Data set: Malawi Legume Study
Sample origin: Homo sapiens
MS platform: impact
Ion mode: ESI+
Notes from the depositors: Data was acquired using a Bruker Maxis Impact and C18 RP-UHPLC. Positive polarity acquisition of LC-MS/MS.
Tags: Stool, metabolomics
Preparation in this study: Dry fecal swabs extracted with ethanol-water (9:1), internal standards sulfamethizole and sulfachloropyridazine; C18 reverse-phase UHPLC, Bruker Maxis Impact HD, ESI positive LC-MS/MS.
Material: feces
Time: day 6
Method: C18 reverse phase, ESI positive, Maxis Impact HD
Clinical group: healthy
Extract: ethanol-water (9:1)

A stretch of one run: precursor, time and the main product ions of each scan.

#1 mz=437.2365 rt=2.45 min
strong (>30%): 437.2405
medium (5-30%): 425.9388 365.1563 348.1285 342.0463 338.9561 336.1828 248.0056 188.1187 165.9844

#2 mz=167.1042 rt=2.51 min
strong (>30%): 167.1035 143.9968 84.9593
medium (5-30%): 162.0051 151.0084 125.9865 124.0865 120.9796 102.9714 85.9612

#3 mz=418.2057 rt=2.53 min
strong (>30%): 418.2015 253.1556 236.1280 123.0438
medium (5-30%): 254.1618 237.1306 235.1418 165.0543 137.0615
weak (<5%): 253.1212

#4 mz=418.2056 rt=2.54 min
strong (>30%): 418.2021 253.1553 237.1343 236.1286 123.0434
medium (5-30%): 254.1571 217.0441 165.0546 124.0488 84.0768

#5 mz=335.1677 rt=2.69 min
strong (>30%): 317.1609 302.1485 205.0981 149.0674
medium (5-30%): 203.0382 155.0352 151.0296 142.0880 134.0693 128.0693

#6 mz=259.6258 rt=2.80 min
strong (>30%): 197.0850
medium (5-30%): 240.1335 230.0826 217.1556 196.0294 183.9612 165.0754 151.0425 139.0767 124.0775

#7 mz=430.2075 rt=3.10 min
strong (>30%): 305.1234 303.1740 166.0875
medium (5-30%): 428.1896 337.6619 324.3424 294.9598 245.0936 227.0825 185.1329

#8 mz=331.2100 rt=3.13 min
strong (>30%): 331.2092
medium (5-30%): 329.1921 149.0585
weak (<5%): 317.1824 305.1588 300.0909 297.1913 223.1405 216.0222 126.0915

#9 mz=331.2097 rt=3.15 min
strong (>30%): 331.2086
medium (5-30%): 329.1931 149.0607
weak (<5%): 282.0698 276.0880 251.1206 243.0627 230.0494 194.9497 120.0794

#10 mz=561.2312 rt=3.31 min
strong (>30%): 561.2365
medium (5-30%): 559.3390 535.6198 535.2581 436.0701 282.1207 275.1025 254.1304 243.1449 225.0745

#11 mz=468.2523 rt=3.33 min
strong (>30%): 468.2498 344.1742
medium (5-30%): 466.2925 345.1768 343.1660 285.1655 271.1432 269.7544 211.1268 209.1015

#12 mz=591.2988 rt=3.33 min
strong (>30%): 343.1629
medium (5-30%): 575.0216 553.2402 422.0267 410.0551 344.1680 224.1355 210.1228 195.0919 180.1073

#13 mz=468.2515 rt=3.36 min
strong (>30%): 468.2490 344.1711 285.1589
medium (5-30%): 345.1747 343.1643 340.1353 270.1365 212.1339 180.1062 120.0802

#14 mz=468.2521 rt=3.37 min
strong (>30%): 468.2512 345.1781 344.1704 285.1650
medium (5-30%): 466.2880 405.3954 303.1683 271.1402 269.1340 166.0894

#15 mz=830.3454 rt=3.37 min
strong (>30%): 303.1681 180.1024
medium (5-30%): 729.1251 699.3560 603.3666 528.1809 518.2732 506.9677 412.8520 181.1062

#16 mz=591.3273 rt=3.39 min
strong (>30%): 343.1661
medium (5-30%): 566.5446 384.1957 344.1690 319.9833 164.0725
weak (<5%): 569.2985 521.1372 489.8033 372.0762

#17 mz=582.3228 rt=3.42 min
strong (>30%): 582.3267 580.3484
medium (5-30%): 579.8325 423.6560 353.3651 305.1454 276.1602 274.1098 254.1416 181.1057

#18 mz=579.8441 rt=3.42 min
strong (>30%): 557.0430 521.2497 506.9670 434.6906 337.1066 320.1843 304.1155 245.0693 221.1462 207.0430

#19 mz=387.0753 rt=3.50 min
strong (>30%): 385.1750 351.0876 325.1046 201.0592 193.0530
medium (5-30%): 385.0312 369.0891 326.0825 323.1030 219.0637

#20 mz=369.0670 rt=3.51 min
strong (>30%): 369.0651
medium (5-30%): 343.0816 327.0533 304.0764 287.9528 241.0346 233.0683 207.0177 203.0026 173.9747

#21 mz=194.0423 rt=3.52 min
strong (>30%): 194.0424 182.0399 164.0349 135.0423
medium (5-30%): 191.0570 189.0246 173.0334 152.0569 130.0718 121.0583

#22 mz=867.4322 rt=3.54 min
strong (>30%): 867.4292 440.1757
medium (5-30%): 703.1285 611.2596 444.0382 438.2002 398.7737 291.1717 181.1016 180.1013

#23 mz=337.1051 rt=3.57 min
strong (>30%): 337.1047
medium (5-30%): 324.1423
weak (<5%): 325.1407 315.1290 279.1714 242.0411 230.1199 125.0849 124.0751 75.0769

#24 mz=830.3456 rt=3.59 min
strong (>30%): 528.1833 304.1831 303.1693 180.1036
medium (5-30%): 813.1509 529.1775 468.9030 404.0996 403.0918 181.1022

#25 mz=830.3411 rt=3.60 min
strong (>30%): 303.1679 180.1023
medium (5-30%): 602.7101 529.1796 524.8851 410.6832 403.0934 305.1764 304.1763 138.0974

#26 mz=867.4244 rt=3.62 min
strong (>30%): 867.4262 440.1777 303.1722
medium (5-30%): 830.2797 808.9672 797.9075 430.1806 275.0959 262.1163 180.1068

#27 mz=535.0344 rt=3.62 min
strong (>30%): 535.0361 348.9803 302.9882
medium (5-30%): 533.0475 491.4903 443.9587 300.9896 188.0730 183.9485 144.0801

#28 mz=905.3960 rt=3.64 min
strong (>30%): 905.3953
weak (<5%): 875.3499 611.2421 609.2838 608.1663 578.6283 351.0960 258.1074 177.0559 114.9032

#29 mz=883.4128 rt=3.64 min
strong (>30%): 883.4187 617.2499 439.1857 323.0939
medium (5-30%): 618.2482 440.1890 324.0968 291.0628 201.0551 137.0592

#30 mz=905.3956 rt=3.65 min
strong (>30%): 905.3967
medium (5-30%): 903.3765 597.2230 546.2140 508.4447
weak (<5%): 811.5753 591.3012 569.2557 480.2260 388.1133

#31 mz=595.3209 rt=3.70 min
strong (>30%): 593.3232 592.3200 344.1698 343.1647
medium (5-30%): 468.2487 345.1729 164.0719
weak (<5%): 467.2375 225.1383 211.1225

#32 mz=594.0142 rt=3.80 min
strong (>30%): 591.3186 343.1660
medium (5-30%): 592.3209 467.2410 466.2356 344.1696 211.1241 164.0710 133.0850
weak (<5%): 225.1385

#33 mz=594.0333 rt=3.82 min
strong (>30%): 591.3184 343.1664
medium (5-30%): 592.3216 344.1703 211.1218
weak (<5%): 467.2407 466.2331 345.1758 283.1453 164.0708

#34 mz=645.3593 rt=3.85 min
strong (>30%): 643.6867 643.3624 636.3952 636.3557 536.2550 337.1032 238.0457 223.1140 210.1149 177.1141

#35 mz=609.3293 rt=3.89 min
strong (>30%): 609.3340 303.1717 180.1024
medium (5-30%): 485.2547 484.2445 472.2374 304.1766 287.1413 181.1012 124.0804

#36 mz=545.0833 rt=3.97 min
strong (>30%): 177.1135 133.0862 124.0809 89.0593
medium (5-30%): 404.1179 243.1538 221.1429 178.1149 168.1161 155.1000

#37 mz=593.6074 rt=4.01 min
strong (>30%): 591.3191 343.1651
medium (5-30%): 467.2350 466.2376 345.1749 344.1700 221.1404 177.1117 164.0732 89.0593

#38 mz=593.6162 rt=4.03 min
strong (>30%): 591.3192 343.1667
medium (5-30%): 466.2331 344.1688 133.0867
weak (<5%): 468.2556 467.2423 345.1674 102.0680 89.0587

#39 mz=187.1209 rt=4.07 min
strong (>30%): 187.1210
medium (5-30%): 184.9923 181.9508 181.0155 165.0835 164.0827 146.9600 139.0581 107.0164 105.9359

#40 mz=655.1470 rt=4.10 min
strong (>30%): 265.1652 221.1396 177.1123 133.0861 102.0667 89.0592
medium (5-30%): 159.1014 155.0986 124.0827 80.0555

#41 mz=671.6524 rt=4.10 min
strong (>30%): 199.1264 177.1149 133.0856 89.0592
medium (5-30%): 232.1312 221.1397 188.1037 168.1059 146.0935 144.0767

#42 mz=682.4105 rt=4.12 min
strong (>30%): 221.1421 177.1146 133.0845 89.0599
medium (5-30%): 300.1955 210.1211 188.1041 166.0897 146.0959 124.0808

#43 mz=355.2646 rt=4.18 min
strong (>30%): 355.2614
medium (5-30%): 319.2356 287.1975 247.1708 193.0200 159.1149 147.1182 133.1026 131.0813 129.1038

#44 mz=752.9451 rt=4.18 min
strong (>30%): 265.1650 221.1394 177.1124 133.0864 89.0597
medium (5-30%): 243.1567 199.1253 146.0932 117.0935 102.0682

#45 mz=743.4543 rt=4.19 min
strong (>30%): 221.1377 177.1139 133.0872 89.0607
medium (5-30%): 265.1640 190.1195 178.1161 175.0927 155.1004 80.0555

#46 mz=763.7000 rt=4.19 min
strong (>30%): 243.1533 221.1405 199.1268 177.1124 155.0996 133.0858 89.0600
medium (5-30%): 190.1221 146.0944 87.0425

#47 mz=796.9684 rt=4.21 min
strong (>30%): 221.1420 199.1267 177.1115 133.0867 89.0598
medium (5-30%): 243.1554 190.1217 188.1047 166.0935 117.0897

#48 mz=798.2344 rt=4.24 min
strong (>30%): 221.1411 177.1115 133.0850 124.0801 89.0593
medium (5-30%): 265.1655 243.1487 199.1241 168.1064 146.0936

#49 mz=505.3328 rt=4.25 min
strong (>30%): 505.3342
medium (5-30%): 251.0755 233.0711 210.1262 189.0414 188.1040 177.1119 144.0786 133.0846 89.0596

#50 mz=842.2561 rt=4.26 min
strong (>30%): 265.1640 221.1376 177.1131 133.0856 117.0907 89.0582
medium (5-30%): 243.1502 199.1264 168.1050 146.0947

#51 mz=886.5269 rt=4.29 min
strong (>30%): 177.1102 133.0855 89.0582
medium (5-30%): 265.1656 243.1480 221.1375 199.1246 124.0796 117.0890 87.0445

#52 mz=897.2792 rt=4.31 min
strong (>30%): 177.1086 168.1035 155.0973 133.0828 89.0576
medium (5-30%): 894.7330 221.1355 124.0789 117.0900 87.0424

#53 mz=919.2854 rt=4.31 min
strong (>30%): 155.0987 133.0831 117.0887 89.0592 87.0420
medium (5-30%): 221.1309 177.1092 146.0901 124.0802 80.0530

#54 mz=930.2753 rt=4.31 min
strong (>30%): 221.1361 177.1096 133.0835 89.0574
medium (5-30%): 930.2730 309.1808 243.1478 166.0873 131.0685 117.0883

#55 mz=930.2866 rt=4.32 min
strong (>30%): 221.1323 177.1066 133.0827 117.0879 89.0565
medium (5-30%): 928.0320 265.1567 243.1464 199.1215 87.0401

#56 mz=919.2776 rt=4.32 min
strong (>30%): 199.1215 177.1066 166.0884 133.0825 124.0778 89.0580
medium (5-30%): 917.0170 221.1358 146.0923 80.0511

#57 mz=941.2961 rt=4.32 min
strong (>30%): 939.5125 221.1340 177.1073 133.0821 102.0661 89.0567 87.0404
medium (5-30%): 939.2887 199.1204 146.0894

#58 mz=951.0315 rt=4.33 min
strong (>30%): 265.1586 221.1314 177.1087 146.0889 133.0807 124.0774 89.0568
medium (5-30%): 951.0375 155.0957 87.0407

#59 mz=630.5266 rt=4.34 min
strong (>30%): 177.1062 146.0890 133.0814 124.0769 89.0565
medium (5-30%): 221.1318 199.1193 168.1021 155.0937 102.0641

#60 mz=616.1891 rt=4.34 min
strong (>30%): 177.1067 146.0890 133.0809 124.0767 102.0638 89.0564
medium (5-30%): 221.1303 199.1202 168.1023 155.0944
